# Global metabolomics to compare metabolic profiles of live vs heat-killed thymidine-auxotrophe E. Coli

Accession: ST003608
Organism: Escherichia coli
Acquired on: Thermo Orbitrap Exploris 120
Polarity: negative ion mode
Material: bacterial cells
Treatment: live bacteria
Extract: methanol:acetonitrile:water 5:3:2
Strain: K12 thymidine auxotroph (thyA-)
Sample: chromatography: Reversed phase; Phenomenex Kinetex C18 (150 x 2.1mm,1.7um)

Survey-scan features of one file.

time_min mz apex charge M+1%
0.57 208.867 1.1e5 - -
0.57 405.044 1.1e5 - -
0.57 111.009 9.6e4 - -
0.57 499.988 7.1e4 - -
0.57 142.975 6.1e4 - -
0.57 159.030 6.9e5 - -
0.57 161.046 5.3e5 - -
0.57 246.098 4.9e5 - -
0.57 87.009 4.8e5 - -
0.57 227.104 4.8e5 1 15
0.57 219.051 4.2e5 - -
0.57 267.072 3.6e5 - -
0.57 260.089 3.3e5 - -
0.57 129.019 3.1e5 - -
0.57 255.110 3.1e5 - -
0.57 213.017 3.1e5 - -
0.57 165.040 3.0e5 - -
0.57 509.021 2.7e5 - -
0.57 371.097 2.5e5 - -
0.57 80.975 2.4e5 - -
0.57 491.011 2.4e5 - -
0.57 287.089 2.1e5 - -
0.57 445.105 2.1e5 - -
0.57 99.926 2.0e5 - -
0.57 208.962 2.0e5 - -
0.57 286.843 1.9e5 - -
0.57 149.046 1.8e5 - -
0.57 209.067 1.8e5 - -
0.57 228.088 1.7e5 - -
0.57 171.006 1.7e5 - -
0.57 93.021 1.6e5 - -
0.57 105.019 1.6e5 - -
0.57 85.029 1.5e5 - -
0.57 304.115 1.3e5 - -
0.57 226.839 1.2e5 - -
0.57 117.021 1.1e5 - -
0.57 154.869 1.0e5 - -
0.57 179.892 1.0e5 - -
0.57 217.083 9.3e4 - -
0.57 311.094 9.1e4 - -
0.57 349.054 9.0e4 - -
0.57 243.062 8.9e4 - -
0.57 214.996 8.8e4 - -
0.57 188.056 8.6e4 - -
0.57 288.839 8.4e4 - -
0.57 230.007 6.8e4 - -
0.57 239.077 6.6e4 - -
0.57 241.012 6.5e4 - -
0.57 449.972 6.4e4 - -
0.58 153.869 7.3e5 - -
0.58 110.985 7.3e5 - -
0.58 164.840 6.4e5 - -
0.58 155.866 5.8e5 - -
0.58 92.928 4.4e5 - -
0.58 137.892 4.4e5 - -
0.58 221.067 3.7e5 - -
0.58 188.866 3.7e5 - -
0.58 258.038 2.7e5 - -
0.58 309.097 2.7e5 - -
0.58 189.864 2.5e5 - -
0.58 225.841 2.5e5 - -
0.58 207.051 2.5e5 - -
0.58 145.014 2.4e5 - -
0.58 273.038 2.3e5 - -
0.58 227.838 2.3e5 - -
0.58 198.893 1.8e5 - -
0.58 422.954 1.8e5 - -
0.58 152.996 1.8e5 - -
0.58 159.965 1.7e5 - -
0.58 254.913 1.6e5 - -
0.58 164.838 1.3e5 - -
0.58 224.843 1.3e5 - -
0.58 82.972 1.3e5 - -
0.58 287.054 1.3e5 - -
0.58 255.028 1.2e5 - -
0.58 65.345 1.2e5 - -
0.58 308.099 1.1e5 - -
0.58 88.988 1.1e5 - -
0.58 168.832 1.1e5 - -
0.58 215.067 1.0e5 - -
0.58 193.816 9.5e4 - -
0.58 144.870 9.3e4 - -
0.58 173.045 9.1e4 - -
0.58 324.026 9.0e4 - -
0.58 187.098 7.8e4 - -
0.58 131.035 7.7e4 - -
0.58 187.885 6.4e4 - -
0.58 182.862 6.0e4 - -
0.58 199.805 7.0e5 - -
0.58 89.024 6.5e5 - -
0.58 347.032 3.1e5 - -
0.58 164.836 2.2e5 - -
0.58 460.028 1.9e5 - -
0.58 80.002 1.6e5 - -
0.58 76.519 1.4e5 - -
0.58 201.802 1.4e5 - -
0.58 180.860 1.3e5 - -
0.58 169.831 1.2e5 - -
0.58 206.870 1.2e5 - -
0.58 177.860 9.9e4 - -
